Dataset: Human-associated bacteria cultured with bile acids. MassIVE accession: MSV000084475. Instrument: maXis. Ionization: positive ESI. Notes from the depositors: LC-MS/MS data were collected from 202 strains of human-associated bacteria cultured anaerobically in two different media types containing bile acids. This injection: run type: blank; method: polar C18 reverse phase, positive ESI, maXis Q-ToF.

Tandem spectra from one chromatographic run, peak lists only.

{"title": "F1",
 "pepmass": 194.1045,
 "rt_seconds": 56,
 "peakList": [[135.028, 1000], [107.031, 439], [184.931, 118], [149.952, 101], [173.945, 92], [136.033, 85], [131.958, 80], [122.042, 79], [121.048, 72], [149.081, 70], [170.899, 68], [150.002, 65], [160.895, 63], [132.935, 62], [151.085, 62], [194.102, 62], [134.927, 60], [84.937, 58], [120.937, 58], [116.947, 55], [136.934, 55], [168.910, 51], [100.914, 50], [169.123, 50], [80.975, 48], [150.952, 43]]}

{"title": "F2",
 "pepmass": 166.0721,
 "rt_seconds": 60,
 "peakList": [[84.940, 1000], [120.064, 564], [103.036, 228], [118.926, 139], [122.022, 111], [94.049, 102], [132.959, 100], [79.035, 70], [77.016, 69], [100.915, 69], [107.053, 69], [102.027, 67], [104.039, 67], [102.952, 66], [116.988, 66], [114.992, 64], [124.070, 62], [127.945, 62], [91.035, 61], [89.938, 57], [150.040, 57], [122.088, 41], [119.833, 36]]}

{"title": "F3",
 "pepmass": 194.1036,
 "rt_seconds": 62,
 "peakList": [[135.029, 1000], [107.032, 437], [136.031, 179], [194.105, 173], [192.094, 115], [111.934, 109], [99.045, 103], [121.018, 101], [169.115, 101], [116.915, 97], [95.030, 83], [109.908, 83], [100.915, 74], [109.882, 74], [108.062, 72], [115.958, 54], [79.035, 46]]}

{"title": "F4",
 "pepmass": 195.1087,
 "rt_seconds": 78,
 "peakList": [[135.029, 1000], [107.031, 269], [136.031, 146], [154.057, 104], [151.067, 101], [150.960, 98], [140.939, 83], [99.968, 74], [162.869, 68], [116.913, 65], [131.935, 65], [170.900, 61], [186.923, 61], [168.908, 60], [178.912, 60], [153.053, 57], [95.030, 52], [153.124, 52], [162.885, 50], [172.032, 49], [167.902, 47], [188.992, 41], [156.914, 35], [148.958, 31]]}

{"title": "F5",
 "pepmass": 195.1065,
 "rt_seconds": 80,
 "peakList": [[135.030, 1000], [107.031, 497], [120.064, 172], [84.938, 101], [80.974, 99], [115.017, 99], [112.005, 97], [123.915, 97], [116.911, 89], [152.935, 81], [106.943, 75], [98.039, 73], [125.968, 71], [82.916, 61], [167.929, 55]]}

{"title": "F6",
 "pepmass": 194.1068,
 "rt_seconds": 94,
 "peakList": [[107.031, 1000], [135.029, 789], [98.043, 214], [173.027, 145], [136.032, 112], [150.955, 104], [106.054, 97], [194.107, 97], [149.091, 93], [170.894, 93], [104.942, 81], [117.946, 79], [168.957, 79], [81.994, 77], [160.892, 77], [178.897, 77], [92.881, 68], [85.927, 53], [118.923, 44]]}

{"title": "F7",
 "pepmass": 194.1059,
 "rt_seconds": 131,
 "peakList": [[135.029, 1000], [107.031, 386], [194.108, 215], [130.917, 134], [85.927, 113], [168.910, 111], [123.929, 99], [98.039, 97], [150.920, 90], [78.978, 85], [136.034, 85], [137.950, 81], [84.941, 76], [134.877, 74], [187.917, 72], [100.912, 69], [158.914, 69]]}

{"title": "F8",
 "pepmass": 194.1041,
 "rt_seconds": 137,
 "peakList": [[135.029, 1000], [107.031, 702], [136.032, 146], [108.034, 65], [104.954, 50], [176.055, 50], [194.103, 41], [117.913, 40], [169.119, 40], [153.962, 31]]}

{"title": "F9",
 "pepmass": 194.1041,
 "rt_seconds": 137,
 "peakList": [[135.029, 1000], [107.031, 676], [194.104, 105], [108.034, 56], [136.033, 55], [79.034, 48], [83.911, 44], [137.035, 30], [164.954, 30]]}

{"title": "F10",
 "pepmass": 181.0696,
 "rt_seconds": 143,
 "peakList": [[97.950, 1000], [113.947, 222], [118.930, 183], [170.949, 146], [84.938, 143], [104.983, 122], [150.964, 120], [87.904, 107], [136.937, 104], [111.951, 100], [96.917, 98], [129.943, 98], [95.958, 89], [98.957, 89], [110.021, 89], [176.966, 85], [128.010, 80], [164.058, 76], [99.928, 74], [134.911, 70], [134.929, 70], [159.955, 70], [178.897, 70], [138.990, 67], [176.924, 65], [87.930, 61], [120.934, 59], [141.944, 54]]}

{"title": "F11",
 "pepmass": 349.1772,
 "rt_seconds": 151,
 "peakList": [[349.178, 1000], [180.091, 105], [275.939, 101], [286.901, 99], [141.005, 91], [313.930, 87], [167.065, 85], [297.984, 79], [146.057, 77], [229.913, 75], [136.030, 73], [288.076, 73], [261.128, 69], [264.884, 65], [226.851, 63], [244.049, 63], [337.655, 63], [127.071, 59], [164.063, 59], [110.058, 55], [179.007, 55], [103.036, 53], [284.834, 49], [161.882, 45], [221.121, 43]]}

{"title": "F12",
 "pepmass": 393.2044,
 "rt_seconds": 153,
 "peakList": [[393.206, 1000], [84.061, 180], [129.090, 145], [356.377, 118], [319.014, 93], [164.965, 89], [218.913, 87], [260.100, 83], [290.951, 81], [248.918, 79], [115.938, 75], [231.033, 73], [220.885, 71], [224.882, 71], [225.046, 70], [224.907, 68], [277.097, 68], [286.898, 68], [358.980, 68], [118.963, 66], [282.169, 66], [242.945, 60], [349.128, 60], [110.051, 58], [266.922, 58], [289.345, 58], [117.978, 56], [220.984, 56], [204.900, 54], [250.918, 54], [291.829, 50], [292.795, 48], [340.887, 48], [224.847, 46], [312.763, 46], [325.071, 44]]}

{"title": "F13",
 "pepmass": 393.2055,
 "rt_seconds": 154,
 "peakList": [[393.205, 1000], [162.905, 181], [269.171, 163], [328.401, 136], [338.902, 133], [223.084, 121], [243.007, 121], [301.842, 121], [220.117, 111], [323.864, 108], [127.077, 106], [86.079, 101], [300.929, 101], [343.009, 98], [350.216, 98], [336.148, 95], [351.837, 93], [218.873, 90], [293.007, 90], [227.020, 88], [315.069, 88], [124.988, 85], [130.046, 83], [309.144, 83], [115.066, 80], [267.127, 80], [332.911, 80], [236.053, 75], [264.992, 63], [317.823, 55]]}

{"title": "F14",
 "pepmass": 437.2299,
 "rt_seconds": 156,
 "peakList": [[437.231, 1000], [308.859, 128], [84.939, 120], [251.142, 109], [260.110, 99], [226.894, 91], [263.976, 91], [280.936, 87], [325.951, 83], [86.076, 79], [178.050, 79], [387.029, 79], [248.853, 78], [298.850, 78], [312.910, 78], [84.058, 76], [274.884, 76], [290.825, 76], [220.037, 74], [365.828, 74], [171.982, 72], [419.903, 72], [110.052, 70], [178.074, 70], [270.945, 68], [354.905, 68], [268.077, 62], [120.063, 60], [138.988, 60], [281.119, 58], [292.990, 58], [386.876, 58], [235.056, 56], [90.956, 54], [370.859, 54], [152.915, 52]]}

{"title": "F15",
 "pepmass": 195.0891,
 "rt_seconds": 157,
 "peakList": [[135.028, 1000], [107.030, 284], [108.034, 177], [84.939, 132], [98.043, 115], [136.031, 113], [105.015, 88], [79.035, 86], [136.921, 86], [137.034, 83], [152.092, 79], [121.012, 77], [76.982, 71], [184.928, 66], [120.919, 62], [174.988, 58], [134.045, 53], [105.937, 49], [154.954, 47]]}

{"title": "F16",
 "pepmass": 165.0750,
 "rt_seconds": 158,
 "peakList": [[84.940, 1000], [120.066, 374], [122.021, 110], [137.024, 98], [96.028, 96], [106.052, 96], [103.035, 88], [115.960, 72], [134.926, 70], [108.051, 68], [78.978, 67], [125.971, 53], [95.063, 41], [163.019, 39]]}

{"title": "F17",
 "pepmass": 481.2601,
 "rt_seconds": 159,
 "peakList": [[481.261, 1000], [129.085, 159], [400.228, 119], [420.324, 117], [331.808, 98], [141.048, 94], [309.884, 94], [364.197, 94], [476.881, 90], [340.846, 86], [84.060, 81], [318.183, 81], [281.176, 79], [379.175, 77], [384.899, 77], [139.069, 75], [438.757, 71], [230.100, 67], [262.857, 65], [222.022, 61], [370.933, 61], [464.279, 61], [368.885, 58], [264.865, 56], [297.122, 48], [396.361, 48]]}

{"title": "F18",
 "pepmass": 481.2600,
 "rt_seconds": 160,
 "peakList": [[481.263, 1000], [127.074, 107], [466.964, 107], [283.032, 105], [403.917, 101], [245.035, 99], [306.884, 99], [250.919, 96], [320.776, 96], [379.191, 92], [130.081, 88], [238.954, 88], [370.313, 88], [213.033, 86], [215.129, 86], [246.899, 86], [185.061, 83], [117.978, 81], [171.100, 81], [379.790, 79], [187.095, 77], [247.051, 77], [279.161, 73], [121.976, 71], [129.084, 71], [116.017, 69], [125.034, 69], [283.089, 69], [314.227, 69], [330.993, 64], [314.946, 60], [188.911, 54], [227.963, 54], [449.028, 54], [456.305, 51], [330.772, 43]]}

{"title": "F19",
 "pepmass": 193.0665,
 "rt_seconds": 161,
 "peakList": [[135.028, 1000], [107.032, 252], [77.018, 137], [105.053, 86], [170.953, 74], [108.040, 73], [95.034, 68], [114.902, 68], [182.893, 62], [108.896, 59], [133.048, 59], [132.887, 52], [149.999, 50], [98.983, 49], [180.111, 49], [153.004, 46]]}

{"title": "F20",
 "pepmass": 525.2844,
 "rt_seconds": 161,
 "peakList": [[525.284, 1000], [138.041, 129], [477.981, 126], [334.124, 122], [275.160, 120], [315.908, 117], [192.092, 113], [324.900, 113], [383.852, 113], [185.148, 104], [404.935, 102], [110.055, 100], [395.177, 100], [261.106, 98], [158.048, 93], [297.151, 93], [302.845, 91], [141.086, 89], [292.998, 89], [369.287, 84], [247.079, 82], [313.152, 82], [252.168, 78], [421.818, 78], [241.072, 75], [496.167, 75], [129.088, 73], [240.924, 73], [359.009, 71], [436.978, 71], [446.085, 71], [167.054, 69], [285.968, 69], [324.297, 67], [385.828, 67], [450.969, 67]]}

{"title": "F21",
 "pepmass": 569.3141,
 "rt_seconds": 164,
 "peakList": [[569.315, 1000], [419.865, 120], [400.172, 107], [401.689, 107], [412.858, 99], [415.007, 97], [378.118, 94], [294.109, 92], [150.040, 88], [136.048, 84], [171.059, 84], [396.199, 78], [90.958, 76], [214.867, 76], [450.798, 74], [396.053, 73], [240.117, 71], [220.923, 69], [550.334, 69], [84.062, 67], [412.216, 67], [380.879, 65], [221.925, 63], [546.896, 63], [224.922, 61], [231.023, 61], [288.904, 61], [117.978, 59], [195.097, 59], [184.139, 55], [244.088, 55], [159.074, 53], [172.126, 53], [322.827, 53], [519.238, 53], [211.129, 50]]}

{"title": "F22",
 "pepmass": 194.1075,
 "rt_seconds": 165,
 "peakList": [[135.027, 1000], [107.032, 504], [194.104, 203], [136.034, 97], [120.047, 86], [186.914, 61], [103.922, 56], [114.895, 55], [177.007, 55], [170.953, 52], [138.044, 51], [122.076, 46], [123.063, 46], [158.915, 46], [131.932, 42], [176.880, 40], [132.027, 32], [192.095, 32]]}

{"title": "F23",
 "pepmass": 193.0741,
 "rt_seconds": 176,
 "peakList": [[135.028, 1000], [107.031, 842], [125.056, 118], [174.958, 116], [79.036, 114], [149.996, 114], [149.045, 103], [76.949, 96], [158.911, 96], [117.019, 94], [150.924, 83], [163.050, 83], [150.884, 79], [101.936, 77], [110.078, 77], [137.034, 74], [190.951, 66], [172.957, 63], [168.909, 59]]}

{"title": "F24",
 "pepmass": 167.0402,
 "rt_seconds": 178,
 "peakList": [[84.941, 1000], [102.952, 244], [103.037, 130], [151.006, 127], [120.064, 125], [131.065, 75], [132.993, 75], [148.985, 75], [121.070, 70], [153.008, 68], [80.923, 64], [79.035, 61], [156.017, 53], [120.971, 51]]}

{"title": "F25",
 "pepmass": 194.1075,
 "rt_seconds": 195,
 "peakList": [[135.028, 1000], [107.032, 664], [136.033, 164], [162.063, 85], [106.958, 77], [158.986, 75], [110.966, 73], [192.163, 69], [103.990, 65], [107.943, 57], [116.969, 53]]}

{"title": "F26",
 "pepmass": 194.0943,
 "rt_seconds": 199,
 "peakList": [[135.028, 1000], [107.031, 145], [164.098, 110], [136.030, 88], [97.059, 87], [105.056, 87], [174.949, 83], [114.898, 80], [145.950, 77], [89.027, 73], [92.032, 72], [113.921, 68], [188.941, 62], [160.978, 55], [79.035, 53], [116.913, 48], [166.918, 45], [108.035, 42], [137.031, 35]]}

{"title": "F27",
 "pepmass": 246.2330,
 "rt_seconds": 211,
 "peakList": [[246.233, 1000], [88.057, 302], [228.222, 294], [102.072, 100], [106.069, 75], [192.021, 30], [85.079, 29], [225.943, 28], [98.969, 27], [242.937, 26], [91.037, 24], [103.080, 22], [184.194, 22], [98.040, 21], [89.063, 21], [114.903, 21], [152.938, 21], [100.999, 20], [140.902, 20], [178.911, 20], [229.223, 20], [104.051, 19], [201.803, 19], [101.933, 19], [186.964, 19], [244.140, 18], [188.904, 16], [120.063, 15], [187.056, 13], [230.801, 12], [103.032, 11]]}

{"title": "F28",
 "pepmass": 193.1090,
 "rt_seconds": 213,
 "peakList": [[135.027, 1000], [107.031, 477], [175.064, 77], [148.879, 74], [151.060, 72], [111.038, 70], [156.020, 70], [137.030, 67], [148.099, 60], [149.035, 60], [98.989, 52], [84.939, 45]]}

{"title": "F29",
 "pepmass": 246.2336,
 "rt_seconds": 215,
 "peakList": [[246.234, 1000], [228.224, 144], [88.058, 141], [102.075, 129], [244.193, 98], [226.935, 92], [161.968, 69], [89.057, 67], [120.064, 62], [226.167, 58], [226.891, 58], [103.076, 54], [199.008, 54], [94.053, 51], [228.182, 45], [106.067, 41], [84.940, 39], [155.070, 39], [200.893, 39], [145.023, 32], [226.865, 32], [146.895, 30]]}

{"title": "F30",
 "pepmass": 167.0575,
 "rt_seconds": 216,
 "peakList": [[84.940, 1000], [120.065, 177], [95.030, 115], [121.059, 98], [103.035, 79], [77.017, 76], [143.982, 72], [122.074, 68], [102.953, 65], [121.012, 65], [86.935, 52], [84.033, 43], [98.040, 40], [110.041, 40]]}

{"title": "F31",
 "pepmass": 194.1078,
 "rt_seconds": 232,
 "peakList": [[135.028, 1000], [107.030, 971], [136.032, 160], [168.019, 131], [124.982, 126], [118.942, 124], [84.939, 114], [149.951, 112], [152.940, 107], [131.933, 97], [106.962, 95], [165.008, 83], [130.984, 80], [138.991, 78], [117.915, 70], [170.907, 70], [187.915, 53], [153.908, 49]]}

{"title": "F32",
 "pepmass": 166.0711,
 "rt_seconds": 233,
 "peakList": [[84.940, 1000], [120.064, 174], [103.035, 112], [130.918, 106], [102.947, 85], [108.043, 75], [96.039, 72], [134.081, 66], [125.045, 64], [124.069, 54], [83.041, 46]]}

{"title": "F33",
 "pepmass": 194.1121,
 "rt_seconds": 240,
 "peakList": [[135.029, 1000], [107.031, 605], [105.053, 106], [136.029, 106], [116.979, 74], [107.913, 64], [162.906, 60], [115.987, 58], [83.910, 57], [107.941, 53], [74.956, 44], [177.095, 44], [134.066, 41], [79.035, 40], [90.883, 37], [177.026, 36], [140.960, 33]]}

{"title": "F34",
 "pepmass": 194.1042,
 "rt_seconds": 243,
 "peakList": [[135.028, 1000], [107.032, 570], [194.104, 118], [178.919, 90], [114.904, 69], [136.029, 62], [137.098, 50], [151.080, 50], [160.907, 46], [179.042, 46], [82.913, 45]]}

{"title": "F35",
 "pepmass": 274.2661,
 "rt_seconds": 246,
 "peakList": [[274.264, 1000], [256.257, 206], [88.057, 91], [106.068, 89], [84.939, 59], [102.073, 58], [210.934, 28], [272.246, 22], [272.204, 21], [170.945, 20], [85.082, 19], [173.002, 19], [202.861, 16], [178.117, 15], [212.225, 15], [184.190, 14], [90.060, 14], [107.074, 14], [170.918, 14], [212.940, 14], [220.899, 14], [131.938, 13], [228.953, 13], [195.090, 12], [179.900, 12], [99.969, 11], [94.034, 10], [102.951, 10], [190.930, 10], [191.929, 8]]}

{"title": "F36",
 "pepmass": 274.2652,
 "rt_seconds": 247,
 "peakList": [[274.265, 1000], [256.253, 176], [88.057, 167], [106.068, 145], [102.073, 73], [230.237, 40], [257.259, 38], [231.236, 15], [89.059, 15], [107.070, 14], [85.083, 13], [212.224, 10], [210.942, 8], [126.001, 8], [103.076, 7], [158.915, 6], [224.852, 5]]}

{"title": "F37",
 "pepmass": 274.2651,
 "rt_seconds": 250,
 "peakList": [[274.265, 1000], [88.056, 234], [256.255, 202], [106.069, 131], [102.073, 75], [230.239, 29], [107.073, 13], [257.249, 11], [258.265, 11], [89.060, 10], [231.242, 8], [272.722, 8]]}

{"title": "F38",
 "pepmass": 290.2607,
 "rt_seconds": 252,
 "peakList": [[242.235, 1000], [290.258, 402], [88.057, 184], [122.065, 181], [84.944, 151], [243.230, 149], [170.917, 80], [115.988, 74], [128.970, 74], [156.875, 69], [156.914, 69], [235.088, 67], [249.107, 67], [89.058, 65], [194.983, 65], [122.904, 63], [204.056, 63], [219.092, 63], [274.926, 63], [121.012, 61], [272.253, 60], [155.055, 58], [136.910, 56], [274.133, 56], [214.203, 54], [176.938, 50], [177.005, 48], [284.100, 48], [244.248, 41]]}

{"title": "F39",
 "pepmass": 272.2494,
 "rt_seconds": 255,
 "peakList": [[256.254, 1000], [88.056, 815], [254.239, 737], [102.074, 690], [106.068, 636], [230.242, 327], [272.250, 310], [255.213, 242], [255.240, 232], [242.910, 185], [136.978, 175], [255.081, 165], [212.223, 158], [158.915, 148], [184.907, 148], [202.934, 148], [174.888, 141], [103.076, 131], [156.899, 131], [150.077, 125], [176.918, 121], [227.077, 118], [155.026, 115], [238.882, 115], [85.082, 111], [247.051, 111], [132.910, 108], [184.062, 108], [144.017, 104], [247.075, 104], [180.916, 94], [192.897, 91], [178.917, 71]]}

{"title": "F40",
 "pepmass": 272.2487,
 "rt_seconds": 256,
 "peakList": [[254.238, 1000], [256.253, 444], [88.056, 437], [272.247, 430], [106.070, 246], [102.074, 226], [86.038, 150], [100.057, 106], [255.244, 90], [206.911, 71], [232.917, 69], [200.850, 67], [224.929, 67], [104.054, 64], [230.239, 63], [230.888, 63], [84.939, 61], [87.046, 60], [148.063, 59], [114.898, 54], [187.087, 54], [84.061, 53], [204.929, 53], [211.029, 53], [82.959, 50], [149.064, 50], [156.090, 50], [158.004, 49], [210.945, 48], [232.874, 44], [107.069, 42], [118.072, 41], [229.040, 41], [257.257, 41], [266.905, 38], [176.924, 35]]}
